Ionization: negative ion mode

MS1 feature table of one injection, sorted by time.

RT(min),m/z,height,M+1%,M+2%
8.43,107.909,4.1e0,-,-
8.43,183.140,4.1e0,-,-
8.43,151.868,3.0e0,-,-
8.44,103.919,1.4e1,-,-
8.44,112.984,6.3e0,-,-
8.44,171.867,3.0e0,-,-
8.45,136.895,9.6e0,-,-
8.45,178.983,8.5e0,-,-
8.45,209.828,4.1e0,-,-
8.45,425.109,3.0e0,-,-
8.46,173.867,1.1e1,-,-
8.46,169.887,5.1e0,-,-
8.46,405.266,5.1e0,-,-
8.46,368.968,3.0e0,-,-
8.47,162.981,1.0e1,-,-
8.47,151.914,3.0e0,-,-
8.47,294.824,3.0e0,-,-
8.47,114.937,1.1e1,-,-
8.48,183.018,1.2e1,-,-
8.48,128.925,6.1e0,-,-
8.49,117.927,2.0e1,-,-
8.49,134.899,1.5e1,-,-
8.49,365.919,7.1e0,-,-
8.49,524.715,3.0e0,-,-
8.50,162.848,1.2e1,-,-
8.50,123.906,9.6e0,-,-
8.50,174.887,9.1e0,-,-
8.50,152.902,2.2e0,-,-
8.50,544.745,2.0e0,-,-
8.51,118.992,9.1e0,-,-
8.51,112.982,8.1e0,-,-
8.51,104.918,2.0e0,-,-
8.51,225.895,2.0e0,-,-
8.52,125.931,1.9e1,-,-
8.52,183.014,1.1e1,-,-
8.52,142.897,2.0e0,-,-
8.53,199.852,9.1e0,-,-
8.54,144.924,1.3e1,-,-
8.54,187.982,4.1e0,-,-
8.55,129.868,5.1e0,-,-
8.55,1145.406,3.0e0,-,-
8.55,447.811,2.0e0,-,-
8.56,153.871,6.1e0,-,-
8.58,161.897,5.1e0,-,-
8.58,178.971,9.9e0,-,-
8.59,145.931,1.4e1,-,-
8.59,207.833,1.3e1,-,-
8.59,162.840,1.1e1,-,-
8.60,153.871,6.1e0,-,-
8.61,117.933,1.4e1,-,-
8.61,175.847,2.0e0,-,-
8.62,103.923,2.1e1,-,-
8.62,195.814,5.1e0,-,-
8.62,344.872,3.0e0,-,-
8.62,1042.358,2.0e0,-,-
8.63,249.161,5.1e0,-,-
8.63,206.829,3.0e0,-,-
8.63,126.886,3.0e0,-,-
8.63,165.900,3.0e0,-,-
8.65,187.979,9.1e0,-,-
8.65,215.870,7.9e0,-,-
8.65,216.843,4.1e0,-,-
8.66,144.921,1.5e1,-,-
8.66,122.897,8.8e0,-,-
8.66,112.985,8.1e0,-,-
8.66,170.836,6.1e0,-,-
8.66,110.950,3.0e0,-,-
8.67,118.933,5.1e0,-,-
8.68,300.869,3.0e0,-,-
8.68,153.876,7.1e0,-,-
8.68,205.835,6.3e0,-,-
8.68,155.871,5.1e0,-,-
8.68,209.833,4.1e0,-,-
8.68,894.565,2.0e0,-,-
8.70,123.901,1.1e1,-,-
8.71,110.950,3.0e0,-,-
8.71,1150.404,2.0e0,-,-
8.71,157.937,2.0e0,-,-
8.72,218.868,1.1e1,-,-
8.72,200.859,3.7e0,-,-
8.73,127.922,5.1e0,-,-
8.74,127.873,2.4e1,-,-
8.74,153.874,6.7e0,-,-
8.74,151.885,4.4e0,-,-
8.74,307.868,3.7e0,-,-
8.74,182.959,3.0e0,-,-
8.74,145.929,1.5e1,-,-
8.74,134.892,1.1e1,-,-
8.74,118.901,4.1e0,-,-
8.74,140.904,2.0e0,-,-
8.75,101.936,1.6e1,-,-
8.75,163.856,6.1e0,-,-
8.77,160.847,1.3e1,-,-
8.78,178.985,1.0e1,-,-
8.78,169.900,5.1e0,-,-
8.78,103.950,2.6e0,-,-
8.79,173.872,2.0e1,-,-
8.79,122.898,7.5e0,-,-
8.79,134.985,7.2e0,-,-
8.79,467.786,2.0e0,-,-
8.79,291.805,2.0e0,-,-
8.79,195.807,1.2e1,-,-
8.79,183.014,1.1e1,-,-
8.79,135.902,9.1e0,-,-
8.79,817.549,3.0e0,-,-
8.79,119.909,2.0e0,-,-
8.80,206.974,2.1e1,-,-
8.80,134.896,1.8e1,-,-
8.80,197.815,6.1e0,-,-
8.81,144.923,1.4e1,-,-
8.81,110.940,2.0e0,-,-
8.81,110.956,2.0e0,-,-
8.82,215.878,8.1e0,-,-
8.82,147.892,7.1e0,-,-
8.82,263.867,4.1e0,-,-
8.82,500.769,2.0e0,-,-
8.83,145.932,1.2e1,-,-
8.83,122.892,6.1e0,-,-
8.84,102.951,3.0e1,-,-
8.84,174.877,1.8e1,-,-
8.84,185.860,5.1e0,-,-
8.84,1160.190,2.0e0,-,-
8.85,190.881,6.1e0,-,-
8.85,295.842,2.0e0,-,-
8.85,103.920,1.7e1,-,-
8.86,141.868,9.9e0,-,-
8.86,1257.288,2.0e0,-,-
8.88,117.929,2.9e1,-,-
8.88,145.929,1.2e1,-,-
8.88,134.989,9.5e0,-,-
8.88,172.868,9.1e0,-,-
8.88,112.984,6.1e0,-,-
8.88,180.898,3.0e0,-,-
8.89,174.874,8.1e0,-,-
8.89,195.912,3.0e0,-,-
8.89,126.877,2.0e0,-,-
8.90,151.921,5.1e0,-,-
8.90,162.985,1.4e1,-,-
8.90,168.845,6.1e0,-,-
8.91,215.869,9.1e0,-,-
8.91,118.991,8.9e0,-,-
8.91,205.841,7.1e0,-,-
8.92,146.941,1.4e1,-,-
8.92,136.900,1.0e1,-,-
8.92,180.854,4.1e0,-,-
8.94,125.875,3.2e1,-,-
8.94,125.927,1.5e1,-,-
8.94,118.931,7.1e0,-,-
8.96,556.006,1.8e1,-,-
8.96,118.988,4.1e0,-,-
8.97,127.871,1.8e1,-,-
8.97,123.905,7.1e0,-,-
8.98,520.063,1.7e1,-,-
8.98,532.107,1.6e1,-,-
8.99,528.097,1.3e1,-,-
8.99,172.871,8.8e0,-,-
9.00,144.927,1.5e1,-,-
9.00,676.024,1.3e1,-,-
9.00,101.940,1.2e1,-,-
9.01,173.872,1.7e1,-,-
9.01,522.068,9.1e0,-,-
9.03,647.013,2.3e1,-,-
9.03,162.982,9.1e0,-,-
9.04,102.946,2.5e1,-,-
9.05,144.922,1.7e1,-,-
9.06,153.874,7.1e0,-,-
9.07,145.929,1.3e1,-,-
9.08,531.099,3.1e1,-,-
9.09,134.899,2.1e1,-,-
9.09,146.939,1.9e1,-,-
9.10,127.875,1.6e1,-,-
9.10,221.156,1.6e1,-,-
9.10,162.986,1.3e1,-,-
9.10,272.793,5.1e0,-,-
9.11,114.944,8.9e0,-,-
9.12,168.834,5.1e0,-,-
9.12,144.923,1.4e1,-,-
9.12,125.932,1.4e1,-,-
9.12,136.895,8.1e0,-,-
9.13,206.973,1.8e1,-,-
9.14,141.869,9.1e0,-,-
9.14,200.862,7.1e0,-,-
9.14,135.892,5.1e0,-,-
9.15,100.933,2.8e1,-,-
9.15,293.171,1.6e1,-,-
9.15,172.867,7.9e0,-,-
9.18,117.929,2.7e1,-,-
9.18,162.983,1.3e1,-,-
9.18,528.082,1.0e1,-,-
9.19,293.182,1.4e1,-,-
9.19,170.832,5.4e0,-,-
9.20,127.871,1.9e1,-,-
9.20,134.989,1.5e1,-,-
9.20,122.892,7.1e0,-,-
9.20,199.852,5.1e0,-,-
9.22,160.842,1.3e1,-,-
9.22,520.067,1.0e1,-,-
9.22,123.908,7.1e0,-,-
9.23,114.939,1.2e1,-,-
9.23,143.861,4.1e0,-,-
9.24,162.987,1.2e1,-,-
9.24,162.843,1.1e1,-,-
9.24,197.813,9.5e0,-,-
9.24,532.099,6.1e0,-,-
9.26,146.932,1.6e1,-,-
9.26,112.985,7.1e0,-,-
9.26,130.889,5.1e0,-,-
9.26,208.834,3.0e0,-,-
9.27,117.931,2.3e1,-,-
9.28,117.927,2.0e1,-,-
9.28,180.901,4.1e0,-,-
9.29,236.107,1.6e1,-,-
9.29,215.870,6.1e0,-,-
9.29,104.930,3.0e0,-,-
9.31,134.894,2.2e1,-,-
9.31,206.830,3.0e0,-,-
9.32,528.106,7.1e0,-,-
9.32,216.852,6.9e0,-,-
9.33,135.901,1.2e1,-,-
9.33,134.990,1.0e1,-,-
9.34,187.852,1.2e1,-,-
9.34,141.868,1.0e1,-,-
9.34,225.899,4.1e0,-,-
9.34,531.077,2.1e1,-,-
9.36,145.932,1.5e1,-,-
9.36,136.892,1.2e1,-,-
9.36,159.872,1.1e1,-,-
9.37,102.949,2.9e1,-,-
9.37,100.930,2.2e1,-,-
9.37,293.175,1.3e1,-,-
9.37,178.978,1.1e1,-,-
9.38,174.830,6.8e0,-,-
9.39,173.869,1.7e1,-,-
9.39,170.835,1.2e1,-,-
9.39,218.866,9.1e0,-,-
9.40,117.927,2.6e1,-,-
9.40,217.864,7.1e0,-,-
9.40,647.310,3.0e0,-,-
9.40,162.840,1.2e1,-,-
9.40,178.984,9.8e0,-,-
9.40,126.926,6.1e0,-,-
9.40,172.828,3.0e0,-,-
9.41,144.921,1.8e1,-,-
9.41,163.841,4.1e0,-,-
9.41,127.921,3.0e0,-,-
9.42,197.804,1.1e1,-,-
9.42,168.841,9.1e0,-,-
9.42,219.871,4.1e0,-,-
9.43,101.938,1.1e1,-,-
9.43,122.895,6.8e0,-,-
9.43,206.823,4.1e0,-,-
9.43,180.898,3.0e0,-,-
9.43,274.836,2.0e0,-,-
9.44,117.929,2.5e1,-,-
9.44,683.601,3.0e0,-,-
9.45,217.860,1.2e1,-,-
9.45,165.899,7.1e0,-,-
9.45,126.886,4.1e0,-,-
9.45,892.490,2.0e0,-,-
9.47,134.896,1.7e1,-,-
9.47,229.015,4.1e0,-,-
9.47,249.838,2.0e0,-,-
9.48,145.927,1.4e1,-,-
9.48,180.872,5.1e0,-,-
9.48,168.832,4.1e0,-,-
9.48,843.452,2.0e0,-,-
9.49,265.145,8.1e0,-,-
9.49,697.600,3.0e0,-,-
9.50,112.986,8.1e0,-,-
9.50,221.157,8.1e0,-,-
9.50,135.906,7.1e0,-,-
9.51,127.871,2.5e1,-,-
9.51,183.014,1.0e1,-,-
9.51,138.884,4.1e0,-,-
9.51,143.867,5.3e0,-,-
9.51,299.804,3.0e0,-,-
9.52,136.889,1.1e1,-,-
9.52,103.925,1.0e1,-,-
9.52,164.840,6.1e0,-,-
9.53,146.938,1.5e1,-,-
9.53,199.861,1.1e1,-,-
9.53,172.829,1.0e1,-,-
9.53,145.932,1.0e1,-,-
9.53,118.993,8.1e0,-,-
9.53,165.848,6.1e0,-,-
9.54,118.933,1.2e1,-,-
9.54,199.804,8.6e0,-,-
9.54,260.784,3.0e0,-,-
9.55,117.929,2.4e1,-,-
9.55,188.848,5.1e0,-,-
9.55,180.825,3.0e0,-,-
9.55,110.948,2.0e0,-,-
9.56,127.873,2.6e1,-,-
9.56,208.832,7.1e0,-,-
9.56,128.936,5.1e0,-,-
9.56,162.982,1.1e1,-,-
9.56,152.904,5.1e0,-,-
9.56,318.780,3.0e0,-,-
9.57,173.874,1.4e1,-,-
9.57,161.864,1.3e1,-,-
9.57,178.976,1.1e1,-,-
9.57,290.766,3.0e0,-,-
9.57,741.471,3.0e0,-,-
9.58,187.982,8.1e0,-,-
9.58,179.843,8.1e0,-,-
9.58,122.895,8.1e0,-,-
9.58,192.905,3.0e0,-,-
9.60,144.926,1.0e1,-,-
9.62,171.932,6.2e0,-,-
9.62,118.951,4.1e0,-,-
9.63,218.869,7.8e0,-,-
9.64,405.273,1.2e1,-,-
9.64,112.987,6.7e0,-,-
9.64,406.275,6.1e0,-,-
9.64,177.927,3.0e0,-,-
9.65,178.976,1.1e1,-,-
9.65,144.874,4.1e0,-,-
9.65,486.302,3.0e0,-,-
9.66,103.925,1.9e1,-,-
9.66,150.905,3.0e0,-,-
9.66,309.199,2.0e0,-,-
9.67,102.947,2.6e1,-,-
9.67,457.791,4.1e0,-,-
9.67,120.907,2.0e0,-,-
9.67,170.840,8.1e0,-,-
9.67,123.902,7.1e0,-,-
9.67,156.892,4.1e0,-,-
9.68,197.806,1.1e1,-,-
9.69,162.838,1.9e1,-,-
9.69,101.935,1.3e1,-,-
9.69,129.872,4.1e0,-,-
9.70,117.931,2.2e1,-,-
9.70,114.935,1.3e1,-,-
9.70,103.922,1.3e1,-,-
9.70,217.858,1.2e1,-,-
9.70,122.891,5.1e0,-,-
9.70,176.862,3.0e0,-,-
9.71,125.930,1.8e1,-,-
9.72,100.933,2.7e1,-,-
9.72,141.868,1.4e1,-,-
9.72,188.847,5.1e0,-,-
9.72,225.810,2.0e0,-,-
9.72,627.703,3.0e0,-,-
9.73,117.928,2.4e1,-,-
9.73,168.839,9.1e0,-,-
9.73,168.985,6.8e0,-,-
9.73,147.884,4.1e0,-,-
9.73,210.953,2.0e0,-,-
9.75,102.945,1.5e1,-,-
9.75,197.814,1.5e1,-,-
9.75,112.985,7.1e0,-,-
9.75,339.210,7.1e0,-,-
9.76,152.908,3.0e0,-,-
9.77,146.936,1.5e1,-,-
9.77,171.888,5.1e0,-,-
9.77,128.873,3.0e0,-,-
9.77,167.871,3.0e0,-,-
9.77,886.372,2.0e0,-,-
9.78,339.196,1.3e1,-,-
9.78,199.856,1.3e1,-,-
9.78,143.867,7.1e0,-,-
9.78,145.932,1.4e1,-,-
9.78,187.978,5.7e0,-,-
9.78,243.786,5.1e0,-,-
9.78,143.863,5.1e0,-,-
9.79,136.905,5.6e0,-,-
9.79,920.450,4.1e0,-,-
9.79,886.372,2.0e0,-,-
9.80,218.877,1.0e1,-,-
9.80,1096.395,2.0e0,-,-
9.81,205.835,9.4e0,-,-
9.81,155.863,4.1e0,-,-
9.83,405.265,1.5e1,-,-
9.83,176.865,6.1e0,-,-
9.83,153.868,5.1e0,-,-
9.83,173.878,1.7e1,-,-
9.83,118.926,1.3e1,-,-
9.83,186.851,5.9e0,-,-
9.83,147.896,5.1e0,-,-
9.83,183.868,3.0e0,-,-
9.84,485.271,2.0e1,-,-
9.84,195.805,1.0e1,-,-
9.84,113.922,5.1e0,-,-
9.84,129.867,4.9e0,-,-
9.85,101.936,9.1e0,-,-
9.85,180.858,7.1e0,-,-
9.85,146.879,3.0e0,-,-
9.85,104.930,3.0e0,-,-
9.86,189.862,7.1e0,-,-
9.86,165.908,3.2e0,-,-
9.88,118.993,7.7e0,-,-
9.88,188.851,5.9e0,-,-
9.88,200.857,5.1e0,-,-
9.88,459.224,4.1e0,-,-
9.89,531.288,1.7e1,-,-
9.89,186.857,6.1e0,-,-
9.89,137.893,4.1e0,-,-
9.90,160.842,1.6e1,-,-
9.90,172.867,8.1e0,-,-
9.90,164.841,7.1e0,-,-
